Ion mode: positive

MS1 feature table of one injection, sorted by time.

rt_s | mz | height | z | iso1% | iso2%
742 | 141.965 | 3.8e1 | - | - | -
743 | 340.342 | 1.7e1 | - | - | -
743 | 369.142 | 1.6e1 | - | - | -
744 | 139.992 | 4.8e1 | - | - | -
744 | 113.967 | 3.7e1 | - | - | -
745 | 703.334 | 3.0e1 | - | - | -
745 | 357.278 | 2.5e1 | - | - | -
745 | 153.961 | 1.6e1 | - | - | -
745 | 339.276 | 1.4e1 | - | - | -
746 | 186.968 | 3.2e1 | - | - | -
746 | 415.205 | 2.8e1 | - | - | -
746 | 158.008 | 1.9e1 | - | - | -
747 | 261.219 | 1.9e1 | - | - | -
747 | 154.972 | 1.8e1 | - | - | -
747 | 130.972 | 1.6e1 | - | - | -
748 | 481.285 | 7.0e1 | - | - | -
749 | 165.985 | 1.6e1 | - | - | -
749 | 545.316 | 1.6e1 | - | - | -
749 | 338.250 | 1.4e1 | - | - | -
749 | 184.986 | 4.1e1 | - | - | -
750 | 141.985 | 2.9e1 | - | - | -
750 | 539.286 | 8.0e1 | - | - | -
750 | 182.966 | 3.0e1 | - | - | -
750 | 110.019 | 2.3e1 | - | - | -
750 | 482.287 | 2.1e1 | - | - | -
750 | 290.629 | 1.4e1 | - | - | -
751 | 355.271 | 4.7e1 | - | - | -
751 | 128.953 | 1.4e1 | - | - | -
751 | 412.200 | 3.0e1 | - | - | -
752 | 184.982 | 4.6e1 | - | - | -
752 | 263.230 | 4.5e1 | - | - | -
752 | 113.020 | 2.4e1 | - | - | -
752 | 240.097 | 1.8e1 | - | - | -
752 | 158.003 | 2.4e1 | - | - | -
753 | 337.263 | 3.3e1 | - | - | -
753 | 523.862 | 1.9e1 | - | - | -
753 | 553.270 | 1.8e1 | - | - | -
753 | 544.302 | 5.6e1 | - | - | -
753 | 113.970 | 3.4e1 | - | - | -
753 | 335.247 | 2.7e1 | - | - | -
753 | 356.280 | 1.6e1 | - | - | -
753 | 549.264 | 1.5e1 | - | - | -
753 | 283.205 | 1.4e1 | - | - | -
754 | 525.358 | 2.0e1 | - | - | -
754 | 100.015 | 1.6e1 | - | - | -
754 | 288.625 | 1.9e1 | - | - | -
754 | 241.883 | 1.5e1 | - | - | -
755 | 149.027 | 5.1e1 | - | - | -
756 | 111.525 | 3.8e1 | - | - | -
757 | 113.021 | 1.8e1 | - | - | -
758 | 143.966 | 3.7e1 | - | - | -
758 | 223.981 | 1.8e1 | - | - | -
759 | 110.021 | 2.4e1 | - | - | -
760 | 115.970 | 3.1e1 | - | - | -
760 | 637.181 | 1.8e1 | - | - | -
761 | 158.965 | 3.7e1 | - | - | -
762 | 101.079 | 1.7e1 | - | - | -
763 | 111.527 | 3.7e1 | - | - | -
764 | 112.521 | 2.8e1 | - | - | -
764 | 471.230 | 1.5e1 | - | - | -
765 | 143.965 | 4.2e1 | - | - | -
765 | 113.022 | 2.3e1 | - | - | -
765 | 429.302 | 1.7e1 | - | - | -
766 | 165.989 | 1.7e1 | - | - | -
766 | 223.991 | 1.6e1 | - | - | -
766 | 184.985 | 4.4e1 | - | - | -
767 | 622.341 | 1.8e1 | - | - | -
767 | 145.958 | 1.9e1 | - | - | -
769 | 417.221 | 1.5e1 | - | - | -
769 | 143.962 | 3.7e1 | - | - | -
770 | 223.985 | 2.5e1 | - | - | -
771 | 471.224 | 4.3e1 | - | - | -
771 | 141.981 | 3.5e1 | - | - | -
771 | 510.270 | 1.8e1 | - | - | -
771 | 489.232 | 4.3e1 | - | - | -
771 | 243.888 | 1.6e1 | - | - | -
772 | 184.984 | 4.6e1 | - | - | -
772 | 111.527 | 3.8e1 | - | - | -
772 | 335.243 | 3.6e1 | - | - | -
772 | 339.146 | 1.5e1 | - | - | -
773 | 529.214 | 1.7e1 | - | - | -
773 | 143.965 | 3.8e1 | - | - | -
773 | 562.165 | 1.8e1 | - | - | -
774 | 565.165 | 3.4e1 | - | - | -
774 | 1017.491 | 1.9e1 | - | - | -
775 | 491.244 | 6.1e1 | - | - | -
775 | 140.997 | 2.5e1 | - | - | -
776 | 565.177 | 3.5e1 | - | - | -
776 | 473.241 | 3.6e1 | - | - | -
776 | 165.985 | 2.2e1 | - | - | -
777 | 115.967 | 2.6e1 | - | - | -
777 | 184.987 | 4.9e1 | - | - | -
777 | 137.968 | 1.6e1 | - | - | -
777 | 812.389 | 1.6e1 | - | - | -
778 | 567.167 | 2.1e1 | - | - | -
778 | 128.951 | 1.4e1 | - | - | -
778 | 532.241 | 1.7e1 | - | - | -
779 | 115.971 | 2.5e1 | - | - | -
779 | 241.882 | 2.0e1 | - | - | -
779 | 334.296 | 2.9e1 | - | - | -
